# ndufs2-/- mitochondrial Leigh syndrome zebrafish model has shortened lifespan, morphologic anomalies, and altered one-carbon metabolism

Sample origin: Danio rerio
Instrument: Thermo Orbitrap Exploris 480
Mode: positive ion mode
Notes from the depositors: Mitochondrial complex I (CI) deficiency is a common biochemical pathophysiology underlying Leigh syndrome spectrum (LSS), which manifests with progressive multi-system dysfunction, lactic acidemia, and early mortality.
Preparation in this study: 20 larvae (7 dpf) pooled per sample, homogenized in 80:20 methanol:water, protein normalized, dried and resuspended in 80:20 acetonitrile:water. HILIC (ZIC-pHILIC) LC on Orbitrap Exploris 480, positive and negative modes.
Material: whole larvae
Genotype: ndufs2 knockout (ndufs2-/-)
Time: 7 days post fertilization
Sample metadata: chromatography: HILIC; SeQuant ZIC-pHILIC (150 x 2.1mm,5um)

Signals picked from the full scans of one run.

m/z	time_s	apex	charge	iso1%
212.096	37	7.0e6	1	9
130.159	37	2.3e6	1	10
112.112	37	2.1e6	1	8
170.129	37	2.0e6	-	-
114.066	39	4.7e6	-	-
122.081	40	4.1e6	-	-
210.134	40	2.2e6	-	-
114.066	42	3.6e6	-	-
122.081	47	4.6e6	-	-
577.520	47	4.3e6	1	33
695.360	49	3.2e6	1	35
637.307	50	1.0e7	1	37
473.266	50	7.4e6	1	25
654.333	50	5.9e6	1	31
84.510	50	4.3e6	-	-
625.541	50	3.7e6	1	35
660.579	50	2.9e6	1	43
89.619	50	2.5e6	-	-
415.213	52	2.6e7	1	24
432.239	52	8.4e6	1	28
453.168	52	3.4e6	1	24
878.571	54	6.0e6	1	59
852.555	54	3.4e6	1	65
784.577	54	2.2e6	1	18
834.603	56	3.1e7	1	54
788.618	56	2.4e7	1	60
820.587	56	5.6e6	1	54
766.576	56	3.2e6	1	49
828.554	56	2.6e6	1	44
854.572	56	2.4e6	-	-
400.379	56	2.3e6	1	27
744.592	56	2.2e6	-	-
84.622	57	6.6e6	-	-
806.571	59	1.6e8	1	50
758.571	59	4.8e7	1	46
780.555	59	4.0e7	1	47
734.571	59	3.0e7	1	42
782.571	59	2.5e7	1	48
786.602	59	1.8e7	1	47
792.556	59	1.6e7	1	50
746.571	59	1.5e7	1	42
792.592	59	1.5e7	1	47
784.587	59	1.4e7	1	51
84.510	59	1.4e7	-	-
810.602	59	8.8e6	1	51
720.555	59	6.8e6	1	37
89.619	59	6.3e6	-	-
756.555	59	4.6e6	1	41
830.571	59	3.9e6	1	47
804.555	59	3.4e6	-	-
89.731	59	3.0e6	-	-
809.580	59	2.9e6	1	51
772.587	59	2.8e6	1	55
790.576	59	2.8e6	1	56
718.576	59	2.5e6	1	36
768.556	59	2.4e6	1	48
778.540	59	2.3e6	1	49
744.555	59	2.2e6	1	44
776.561	59	2.1e6	1	43
372.348	59	1.8e6	-	-
730.539	59	1.8e6	1	32
760.586	60	3.6e8	1	47
732.555	60	3.5e7	1	42
764.524	60	1.5e7	-	-
706.539	60	1.1e7	1	39
774.602	60	1.1e7	1	46
832.587	60	7.6e6	1	56
748.529	60	6.4e6	1	60
818.640	60	4.9e6	1	48
184.074	60	4.6e6	-	-
798.542	60	2.9e6	1	41
766.540	60	2.8e6	1	50
746.607	60	2.7e6	1	55
718.540	60	2.7e6	-	-
864.625	60	2.4e6	1	57
768.592	60	2.2e6	-	-
789.621	63	1.0e7	-	-
765.527	64	6.6e6	-	-
742.596	64	2.6e6	1	30
703.576	71	3.7e7	1	41
788.618	71	1.5e7	-	-
741.592	71	6.4e6	-	-
114.066	71	5.3e6	-	-
428.375	71	4.5e6	-	-
721.587	71	3.7e6	1	48
811.606	71	2.3e6	-	-
705.592	71	2.2e6	1	56
520.334	71	2.2e6	1	26
564.360	71	1.8e6	-	-
432.281	73	4.5e6	1	21
476.308	73	3.5e6	1	21
388.255	79	6.3e6	1	19
344.229	80	8.1e6	1	17
746.571	80	6.0e6	-	-
400.343	80	5.7e6	-	-
283.176	80	4.7e6	1	14
112.112	80	3.0e6	-	-
327.202	80	2.6e6	1	17
203.140	80	2.5e6	-	-
130.159	80	2.5e6	1	12
